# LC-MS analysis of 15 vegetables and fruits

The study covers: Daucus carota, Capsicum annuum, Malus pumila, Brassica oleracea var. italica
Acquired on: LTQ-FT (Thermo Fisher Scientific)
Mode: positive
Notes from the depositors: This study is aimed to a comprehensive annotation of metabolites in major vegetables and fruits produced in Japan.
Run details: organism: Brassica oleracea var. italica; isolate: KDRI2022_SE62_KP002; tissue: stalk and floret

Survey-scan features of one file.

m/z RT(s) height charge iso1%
320.181 1662 2.0e4 - -
380.148 1662 1.7e4 - -
668.237 1662 1.5e4 - -
334.197 1662 1.4e4 - -
751.772 1662 1.1e4 - -
361.171 1667 2.0e4 - -
436.341 1667 7.9e3 - -
395.131 1672 2.4e4 - -
288.191 1672 1.7e4 - -
613.689 1672 1.6e4 - -
569.140 1672 1.6e4 - -
324.097 1672 9.8e3 - -
247.129 1676 1.1e5 - -
604.137 1676 2.7e4 - -
385.106 1676 2.4e4 - -
342.175 1676 2.3e4 - -
302.124 1676 7.4e3 - -
588.144 1679 3.6e4 - -
272.160 1679 2.3e4 - -
365.191 1679 7.3e3 - -
348.176 1684 4.3e4 - -
304.150 1684 4.0e4 - -
332.181 1684 2.8e4 - -
314.087 1684 1.9e4 - -
316.186 1684 1.9e4 - -
304.186 1684 1.7e4 - -
226.071 1689 7.6e4 - -
618.155 1689 5.9e4 - -
297.108 1689 2.6e4 - -
508.147 1694 5.1e4 - -
298.114 1694 3.9e4 - -
290.170 1694 3.1e4 - -
376.171 1694 3.0e4 - -
380.962 1694 1.2e4 - -
318.165 1698 5.7e4 - -
286.175 1698 2.0e4 - -
279.134 1698 1.2e4 - -
664.169 1703 6.5e4 1 27
344.181 1703 2.6e4 - -
398.140 1712 7.6e4 - -
279.100 1712 1.4e4 - -
419.214 1712 1.1e4 - -
520.111 1721 8.3e4 - -
348.176 1721 3.7e4 - -
464.132 1721 3.0e4 - -
515.282 1721 2.5e4 - -
346.196 1725 5.4e4 - -
517.154 1725 5.3e4 - -
219.134 1725 4.6e4 - -
286.074 1725 3.3e4 - -
544.261 1725 2.8e4 - -
165.058 1725 2.7e4 - -
343.099 1725 2.2e4 - -
362.191 1730 2.7e4 - -
519.171 1730 2.0e4 - -
330.136 1734 1.3e5 - -
332.181 1734 3.6e4 - -
449.223 1734 2.1e4 - -
320.133 1739 3.0e4 - -
328.138 1742 1.0e5 - -
299.055 1742 4.4e4 - -
260.160 1745 8.7e4 - -
839.156 1755 1.1e5 - -
666.241 1755 8.8e4 - -
670.706 1758 1.1e5 - -
380.953 1758 9.8e4 - -
736.504 1760 1.1e5 - -
846.074 1760 1.0e5 - -
959.680 1760 9.9e4 - -
684.248 1763 1.2e5 - -
308.133 1778 2.5e4 - -
268.118 1778 2.1e4 - -
465.062 1782 1.3e5 1 23
146.063 1782 4.8e4 - -
233.150 1782 2.6e4 - -
683.189 1788 6.9e4 - -
848.172 1788 6.0e4 - -
364.189 1788 1.9e4 - -
219.134 1791 7.3e4 - -
449.223 1791 4.2e4 - -
227.102 1791 3.9e4 - -
552.222 1791 3.2e4 - -
710.195 1794 1.9e4 - -
749.413 1794 1.3e4 - -
387.189 1794 1.1e4 - -
298.128 1798 3.1e4 - -
519.171 1802 8.5e4 - -
246.145 1802 7.5e4 - -
358.197 1802 2.3e4 - -
294.155 1802 2.2e4 - -
429.132 1807 1.3e5 - -
261.144 1812 4.0e4 - -
344.181 1812 3.6e4 - -
332.218 1812 3.2e4 - -
319.141 1812 2.2e4 - -
260.160 1816 8.4e4 - -
346.197 1816 4.0e4 - -
247.129 1816 2.5e4 - -
287.221 1816 1.4e4 - -
221.092 1820 5.3e4 - -
685.139 1820 4.1e4 - -
962.244 1820 2.9e4 - -
748.642 1820 2.8e4 - -
560.008 1820 2.8e4 - -
385.197 1820 2.5e4 - -
317.181 1820 1.6e4 - -
356.100 1820 8.8e3 - -
223.053 1824 5.9e4 - -
265.175 1824 5.0e4 - -
401.101 1824 3.2e4 - -
711.195 1824 3.2e4 - -
967.402 1824 2.3e4 - -
670.715 1824 1.7e4 - -
325.102 1828 4.4e4 - -
281.149 1828 3.2e4 - -
399.084 1828 1.9e4 - -
473.222 1828 1.7e4 - -
729.215 1828 1.6e4 - -
746.234 1832 3.6e4 - -
225.036 1832 1.9e4 - -
361.171 1832 1.7e4 - -
391.287 1832 1.1e4 - -
326.207 1836 1.4e4 - -
324.104 1836 1.3e4 - -
233.149 1841 5.4e4 - -
332.218 1841 3.4e4 - -
189.123 1841 2.6e4 - -
203.139 1847 3.9e4 - -
334.160 1847 3.1e4 - -
304.149 1847 2.8e4 - -
341.133 1847 2.5e4 - -
368.120 1851 2.8e4 - -
417.232 1851 2.2e4 - -
360.213 1855 4.5e4 - -
536.200 1855 4.1e4 2 39
358.197 1855 3.2e4 - -
544.225 1855 1.7e4 - -
506.186 1860 1.1e5 1 25
302.207 1860 4.5e4 - -
471.148 1860 3.2e4 - -
309.096 1860 1.6e4 - -
317.181 1860 1.4e4 - -
330.202 1865 3.6e4 - -
428.250 1865 2.4e4 - -
346.096 1865 2.3e4 - -
839.170 1865 1.3e4 - -
762.193 1870 7.3e4 - -
292.606 1870 4.5e4 - -
747.085 1870 3.3e4 - -
667.140 1870 2.3e4 - -
518.234 1870 2.0e4 - -
392.148 1870 1.5e4 - -
1124.110 1870 1.5e4 - -
751.773 1870 1.2e4 - -
348.178 1870 8.6e3 - -
675.749 1876 4.8e4 - -
231.170 1876 3.5e4 - -
347.191 1876 2.7e4 - -
613.689 1876 2.4e4 - -
375.187 1876 2.3e4 - -
312.191 1876 1.9e4 - -
466.235 1876 1.6e4 - -
247.128 1881 1.2e5 - -
604.278 1881 3.4e4 - -
274.176 1881 3.2e4 - -
404.201 1881 2.2e4 - -
386.227 1881 1.9e4 - -
199.107 1881 1.8e4 - -
562.951 1881 1.3e4 - -
158.081 1885 1.1e5 - -
315.154 1885 8.9e4 1 14
952.262 1885 8.4e4 - -
612.644 1885 3.2e4 - -
246.145 1885 2.1e4 - -
520.113 1885 1.7e4 - -
323.160 1885 1.5e4 - -
736.554 1885 1.3e4 - -
697.744 1888 5.3e4 - -
297.057 1888 3.5e4 - -
276.155 1888 3.0e4 - -
1097.317 1891 5.7e4 - -
839.156 1891 1.3e4 - -
303.190 1891 1.1e4 - -
487.115 1895 1.0e5 - -
527.184 1895 5.5e4 - -
346.197 1895 2.5e4 - -
290.171 1895 1.8e4 - -
362.157 1895 1.5e4 - -
286.176 1899 1.7e4 - -
478.112 1903 3.7e4 - -
342.202 1907 6.6e4 - -
536.196 1907 3.6e4 - -
465.102 1907 2.4e4 - -
326.207 1907 1.2e4 - -
467.031 1911 4.7e4 - -
332.217 1911 2.6e4 - -
544.260 1911 2.4e4 - -
484.057 1911 1.8e4 - -
564.783 1915 5.1e4 - -
360.212 1915 5.0e4 - -
